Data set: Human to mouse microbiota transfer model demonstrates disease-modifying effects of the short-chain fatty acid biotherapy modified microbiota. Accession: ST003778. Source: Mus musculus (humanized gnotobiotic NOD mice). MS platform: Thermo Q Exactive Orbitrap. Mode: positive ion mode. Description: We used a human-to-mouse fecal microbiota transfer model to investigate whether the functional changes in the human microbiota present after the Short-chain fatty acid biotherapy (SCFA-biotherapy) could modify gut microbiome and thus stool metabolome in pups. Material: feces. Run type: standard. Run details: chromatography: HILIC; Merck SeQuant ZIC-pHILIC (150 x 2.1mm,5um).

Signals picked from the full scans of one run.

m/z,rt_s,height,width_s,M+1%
343.1238,979,2.3e5,19,-
340.2040,979,1.9e5,3,-
542.8553,979,1.3e5,89,-
292.8765,980,1.0e5,70,-
486.8668,980,1.0e5,60,-
562.7677,980,9.8e4,66,-
199.1285,980,9.6e4,6,-
340.1913,981,2.1e5,20,-
212.0620,981,2.1e5,5,-
626.8329,981,1.0e5,7,-
646.7434,982,1.1e5,26,-
160.9017,985,1.8e5,107,-
212.1351,985,1.7e5,10,-
88.0756,987,1.8e5,16,-
648.8174,988,1.2e5,69,-
348.2575,988,9.1e4,97,-
564.8350,989,1.5e5,91,-
212.0617,990,1.7e5,7,-
104.1071,990,1.2e5,25,-
227.1389,990,1.1e5,19,-
122.5473,990,1.1e5,7,-
340.6927,990,9.3e4,6,-
146.9258,992,1.3e5,137,-
212.1121,994,2.0e5,16,22
398.3250,994,1.1e5,23,-
89.1074,994,1.0e5,115,-
480.8211,995,1.2e5,78,-
357.2831,995,1.1e5,21,-
290.8849,998,2.2e5,92,-
212.1287,998,1.9e5,9,-
340.3272,998,1.8e5,9,-
224.1859,998,1.0e5,18,-
212.0682,998,9.2e4,20,-
88.0757,999,1.7e5,8,-
227.1525,1000,1.0e5,25,-
702.4966,1000,9.7e4,19,-
180.1032,1000,9.6e4,21,-
250.8923,1001,3.7e5,210,-
324.8599,1001,1.8e5,122,-
307.2130,1001,1.4e5,15,-
89.0710,1002,4.6e5,41,-
193.1341,1003,1.1e5,112,-
143.1182,1004,2.7e5,28,-
312.8930,1005,1.4e5,9,-
350.8390,1006,1.2e5,115,-
212.0786,1007,1.8e5,15,-
173.1653,1007,1.2e5,29,-
88.0757,1008,1.4e5,13,-
626.8331,1008,9.3e4,95,-
102.1279,1008,9.4e5,37,8
178.9035,1008,2.8e5,154,-
526.8835,1008,1.6e5,128,-
126.0916,1008,1.4e5,34,-
212.1289,1008,1.4e5,8,-
340.7181,1010,1.2e5,11,-
227.1524,1010,1.0e5,8,-
184.9205,1011,3.9e5,207,-
212.0623,1011,2.1e5,13,-
212.1230,1011,1.5e5,20,-
480.8525,1011,1.3e5,218,-
356.8568,1011,1.3e5,27,-
227.1391,1011,9.5e4,20,-
203.0531,1012,1.5e5,18,-
456.8048,1012,1.3e5,131,-
450.7881,1014,1.2e5,55,-
340.3375,1015,2.2e5,3,-
212.1343,1015,2.1e5,7,-
340.1925,1015,1.7e5,5,-
177.1025,1015,1.0e5,13,-
218.8960,1017,4.5e5,169,-
126.0552,1017,9.3e4,35,-
100.1120,1018,4.9e5,63,9
333.1466,1020,1.1e5,83,-
96.9574,1021,4.9e5,226,-
89.0711,1021,4.5e5,28,-
340.2038,1022,1.4e5,46,-
212.0681,1022,1.1e5,11,-
267.0630,1022,1.0e5,14,-
181.1210,1024,1.7e5,27,-
390.8313,1026,1.9e5,68,-
180.0447,1027,1.9e5,25,-
262.1440,1027,1.1e5,40,-
227.1525,1027,9.8e4,16,-
340.2941,1029,2.3e5,62,-
392.8265,1029,9.5e4,49,-
332.2582,1030,1.0e5,8,-
187.1447,1031,1.1e5,44,-
374.8831,1031,9.3e4,11,-
453.4100,1032,1.4e5,82,-
242.9142,1032,9.2e4,69,-
212.0573,1033,1.7e5,15,-
340.3162,1033,1.8e5,23,-
212.1234,1033,1.7e5,11,-
226.1805,1033,9.2e4,11,-
212.1122,1036,2.2e5,39,-
173.0812,1036,1.1e5,24,-
646.7444,1037,9.8e4,40,-
102.0340,1038,1.4e5,7,-
122.5473,1038,1.2e5,38,-
462.3503,1040,1.8e5,33,39
227.1524,1042,1.1e5,28,-
302.8993,1042,9.9e4,15,-
203.9562,1043,2.7e5,200,-
340.1790,1046,1.7e5,18,-
340.2037,1048,1.5e5,24,-
212.0680,1048,1.2e5,20,-
226.9368,1048,9.4e4,43,-
89.0710,1050,3.6e5,11,-
203.0531,1050,1.6e5,18,-
340.1916,1050,1.5e5,9,-
392.8261,1050,1.0e5,8,-
360.1817,1050,9.8e4,111,-
227.1398,1050,9.4e4,7,-
212.1759,1053,9.2e4,31,-
340.3286,1054,2.3e5,16,48
212.1289,1054,2.2e5,38,-
331.7558,1055,2.7e5,14,-
263.9108,1055,1.0e5,29,-
562.7669,1057,9.4e4,29,-
474.8059,1059,1.6e5,40,-
548.8661,1060,9.4e4,74,-
212.0789,1061,1.7e5,8,-
212.0619,1062,2.1e5,26,-
227.1391,1062,1.0e5,29,-
303.9031,1063,1.2e5,112,-
302.8691,1064,2.3e5,156,-
193.0955,1065,1.2e5,64,-
227.1993,1065,1.2e5,23,-
453.2782,1067,1.5e5,159,-
136.9501,1068,3.1e5,223,-
300.7064,1068,2.1e5,28,-
340.1918,1069,2.6e5,27,-
236.8974,1069,2.3e5,108,-
316.1888,1071,1.5e5,65,-
398.3247,1071,1.0e5,39,-
340.4249,1071,9.4e4,35,-
340.3155,1072,1.8e5,16,-
212.1230,1072,1.4e5,17,-
180.1388,1073,4.6e5,47,-
129.1388,1073,2.0e5,56,-
453.4100,1073,1.5e5,140,-
249.1577,1073,1.3e5,12,-
194.9883,1073,1.2e5,13,-
332.1633,1073,1.2e5,13,-
216.9700,1073,1.1e5,12,-
102.0914,1074,2.4e5,14,-
177.0551,1074,1.8e5,161,-
340.3395,1074,1.8e5,12,-
89.0710,1075,4.3e5,10,-
100.1119,1076,4.4e5,26,-
340.2040,1078,1.6e5,12,-
212.1344,1078,1.6e5,18,-
277.7312,1078,1.1e5,88,-
540.7803,1081,1.2e5,15,-
304.9377,1082,1.5e5,73,-
89.0711,1083,4.2e5,65,-
113.0711,1083,1.0e5,20,-
312.8820,1084,9.6e4,6,-
102.0915,1085,2.9e5,378,-
212.1346,1085,1.4e5,18,-
164.0672,1088,9.7e4,63,-
368.8422,1089,1.9e5,109,-
212.0789,1089,1.8e5,7,-
340.3284,1091,2.5e5,12,-
199.1699,1091,9.2e4,10,-
434.8133,1092,2.1e5,144,-
128.1436,1092,1.8e5,45,-
212.1292,1094,2.4e5,12,-
340.1793,1094,1.7e5,14,-
212.0564,1094,1.5e5,10,-
453.4495,1094,9.5e4,11,-
340.1911,1096,2.2e5,14,45
340.3391,1096,1.8e5,11,-
212.1230,1096,1.1e5,19,-
158.1180,1097,1.3e5,42,-
362.2418,1099,1.1e5,30,-
212.1123,1100,1.9e5,19,-
100.1119,1103,4.3e5,52,-
342.2656,1103,1.4e5,17,-
409.0138,1104,1.4e5,13,-
340.2941,1105,2.1e5,61,-
212.0681,1105,1.4e5,7,-
376.8494,1105,1.1e5,31,-
340.3284,1106,2.3e5,5,-
430.9966,1106,9.5e4,13,-
365.0496,1107,9.6e5,15,13
387.0310,1107,2.4e5,14,-
344.8534,1109,1.8e5,23,-
476.7976,1109,1.3e5,28,-
470.7820,1109,9.6e4,13,-
270.8852,1110,4.6e5,109,-
428.7921,1111,1.0e5,18,-
322.8260,1113,1.4e5,38,-
239.9229,1114,3.5e5,105,-
224.1861,1114,1.0e5,8,-
306.8518,1115,3.8e5,51,-
362.8185,1115,1.0e5,57,-
318.8452,1117,1.4e5,48,-
548.7340,1117,1.2e5,16,-
256.1546,1117,9.7e4,69,-
448.7844,1118,1.3e5,31,-
340.2942,1120,1.7e5,15,-
217.9412,1121,1.6e5,48,-
264.8836,1121,1.3e5,21,-
420.7842,1122,2.5e5,34,-
133.0280,1122,1.0e5,24,-
262.1443,1122,9.6e4,13,-
299.7132,1122,9.5e4,13,-
564.7095,1122,9.3e4,36,-
212.1757,1122,9.1e4,65,-
88.0757,1123,2.8e5,62,-
212.0789,1123,1.9e5,9,-
144.1022,1123,1.3e5,7,-
638.7024,1123,9.7e4,18,-
300.8338,1123,9.7e4,27,-
124.0872,1124,2.2e5,34,-
240.9062,1124,2.0e5,24,-
562.7170,1124,1.5e5,26,-
496.7709,1124,9.2e4,19,-
257.9328,1125,3.1e5,23,-
278.8634,1125,2.2e5,23,-
398.8037,1125,1.9e5,29,-
183.9658,1125,1.3e5,32,-
300.8456,1125,1.2e5,20,-
235.9512,1125,1.1e5,24,-
578.6910,1125,9.1e4,12,-
218.9751,1126,4.9e5,41,-
297.8980,1126,2.3e5,28,-
158.9129,1126,1.8e5,29,-
518.7537,1126,1.7e5,21,-
377.8819,1126,1.3e5,24,-
546.7494,1126,1.1e5,30,-
453.2916,1126,1.1e5,26,-
252.9775,1127,1.1e5,28,-
284.8700,1128,7.1e5,43,-
277.1995,1128,4.1e5,532,-
319.8800,1128,2.5e5,30,-
502.7869,1128,1.9e5,23,-
144.1135,1128,1.9e5,25,-
292.9422,1128,1.6e5,24,-
227.1389,1128,1.1e5,25,-
497.8322,1128,1.0e5,21,-
382.8377,1129,4.4e5,25,-
371.8650,1129,1.0e5,21,-
240.9571,1130,2.6e5,49,-
340.1921,1130,2.6e5,19,-
236.9858,1130,2.0e5,28,-
376.8209,1130,1.7e5,25,-
524.7685,1130,1.5e5,28,-
144.9344,1130,1.2e5,31,-
417.8477,1130,1.1e5,29,-
404.8209,1131,3.4e5,30,-
199.9307,1131,2.6e5,52,-
260.0018,1131,2.3e5,33,-
540.7364,1131,1.8e5,25,-
482.7590,1132,1.4e5,21,-
584.7008,1132,1.3e5,28,-
302.8997,1133,1.1e5,20,-
198.8966,1134,3.6e5,184,-
442.7677,1134,1.8e5,35,-
180.8949,1134,2.9e5,62,-
426.8015,1135,2.2e5,43,-
177.9487,1135,1.3e5,30,-
227.1524,1135,1.0e5,65,-
341.8616,1136,2.4e5,37,-
380.8202,1136,1.4e5,63,-
212.1233,1136,1.3e5,10,-
141.0661,1137,9.8e4,33,-
212.0789,1138,1.7e5,13,-
118.1228,1138,1.2e5,18,-
446.7919,1139,1.2e5,25,-
326.8521,1139,1.1e5,119,-
131.1182,1140,2.7e5,43,-
346.8442,1140,2.5e5,45,-
405.1992,1140,1.3e5,32,-
238.8889,1141,4.5e5,188,-
340.8276,1141,3.3e5,47,-
340.3273,1141,2.3e5,9,-
212.1288,1141,2.2e5,9,-
340.2038,1141,1.8e5,75,-
142.1229,1141,9.7e4,96,-
204.9136,1142,7.5e5,115,-
145.1338,1142,3.9e5,32,-
212.1353,1143,1.0e5,11,-
246.1339,1144,1.0e5,37,-
304.8604,1145,4.9e5,164,-
340.7185,1145,1.4e5,34,-
512.7658,1145,1.3e5,49,-
227.1524,1145,1.2e5,48,-
216.9071,1145,9.4e4,51,-
472.3778,1148,1.2e5,50,-
412.8190,1153,1.1e5,24,-
332.2584,1153,9.3e4,19,-
212.0572,1154,1.3e5,9,-
428.7925,1154,9.7e4,35,-
490.7827,1154,9.7e4,22,-
376.8493,1155,1.2e5,27,-
238.1441,1155,1.2e5,58,-
370.8322,1156,1.6e5,97,-
212.0616,1158,1.7e5,9,-
212.1122,1158,1.7e5,19,-
220.8873,1159,2.4e5,78,-
438.8500,1160,9.3e4,37,-
264.8681,1160,1.2e5,34,-
227.1390,1160,1.1e5,35,-
193.0955,1161,9.5e4,71,-
320.8344,1162,1.5e5,118,-
310.8772,1163,2.9e5,85,-
340.8045,1163,1.4e5,12,-
344.8534,1164,1.9e5,155,-
340.2941,1165,2.5e5,62,-
340.7181,1165,1.6e5,32,-
100.1119,1166,3.4e5,23,-
286.8596,1166,1.7e5,64,-
89.0711,1170,4.4e5,33,-
235.0810,1172,1.8e5,92,-
302.8992,1172,1.0e5,34,-
342.2658,1174,1.6e5,8,-
453.2781,1176,1.5e5,38,-
100.1118,1177,3.4e5,7,-
144.9277,1178,6.4e5,167,-
164.0673,1178,1.2e5,13,-
158.0968,1179,1.1e5,23,-
203.9562,1180,2.7e5,196,-
340.0972,1180,1.1e5,21,-
195.0659,1180,9.2e4,65,-
340.3392,1181,1.6e5,21,-
100.1118,1183,2.9e5,6,-
209.0692,1183,1.2e5,51,-
414.8508,1183,9.4e4,41,-
340.1927,1184,2.6e5,19,-
102.0340,1184,2.2e5,5,-
212.0624,1184,1.9e5,17,-
122.5473,1184,1.3e5,27,-
212.1344,1184,1.1e5,14,-
199.1284,1184,9.1e4,11,-
251.0544,1186,1.1e5,28,-
89.0711,1187,4.6e5,12,-
277.1804,1187,2.4e5,349,-
298.1122,1188,4.8e5,30,20
340.3159,1188,1.8e5,99,-
212.0593,1188,1.7e5,7,-
453.4298,1188,9.2e4,20,-
340.4231,1189,9.4e4,11,-
274.9336,1190,1.0e5,49,-
333.1466,1191,1.1e5,81,-
682.5208,1191,1.0e5,15,-
252.0486,1192,1.1e5,36,-
274.9105,1193,2.4e5,108,-
174.1128,1193,1.5e5,53,-
526.8822,1193,1.0e5,59,-
100.1119,1194,3.7e5,14,-
476.7976,1194,1.8e5,101,-
183.1022,1194,9.6e4,28,-
89.0710,1195,5.6e5,8,-
296.9184,1195,2.2e5,51,-
307.2131,1195,1.7e5,14,-
252.9286,1195,1.2e5,15,-
340.2037,1196,1.7e5,8,-
348.2573,1196,1.2e5,23,-
212.0682,1196,1.0e5,10,-
203.1072,1197,1.5e5,199,-
125.0712,1197,9.2e4,9,-
340.2261,1198,3.0e5,198,-
410.8253,1198,2.1e5,118,-
372.2498,1198,1.6e5,86,-
297.0913,1198,1.0e5,35,-
145.1783,1199,1.3e5,8,-
362.2415,1200,1.2e5,20,-
168.9464,1201,5.7e5,159,-
317.1729,1201,1.6e5,9,-
404.8085,1201,1.3e5,15,-
576.7461,1201,1.1e5,44,-
212.0620,1202,1.5e5,20,-
212.1232,1202,1.4e5,51,-
440.8300,1202,1.1e5,18,-
145.1134,1203,5.3e5,19,-
145.1567,1203,3.6e5,4,-
340.1921,1203,1.9e5,20,-
462.3502,1203,1.6e5,26,-
180.9402,1203,1.1e5,63,-
100.0394,1204,1.5e5,55,-
212.0578,1204,1.3e5,7,-
234.9181,1205,4.9e5,133,-
88.0757,1205,1.6e5,29,-
156.1022,1205,1.6e5,278,-
318.8439,1205,9.5e4,8,-
145.1508,1207,8.9e5,9,-
340.3276,1207,2.9e5,10,-
145.0888,1207,2.8e5,13,-
103.1231,1207,1.5e5,19,-
254.8627,1207,1.2e5,69,-
340.0938,1207,1.1e5,17,-
260.0018,1207,9.1e4,5,-
86.0964,1208,4.6e5,21,-
308.8863,1208,3.4e5,214,-
115.1232,1208,2.7e5,78,-
167.1160,1208,2.5e5,17,-
373.2587,1208,1.1e5,8,-
158.0967,1208,1.0e5,23,-
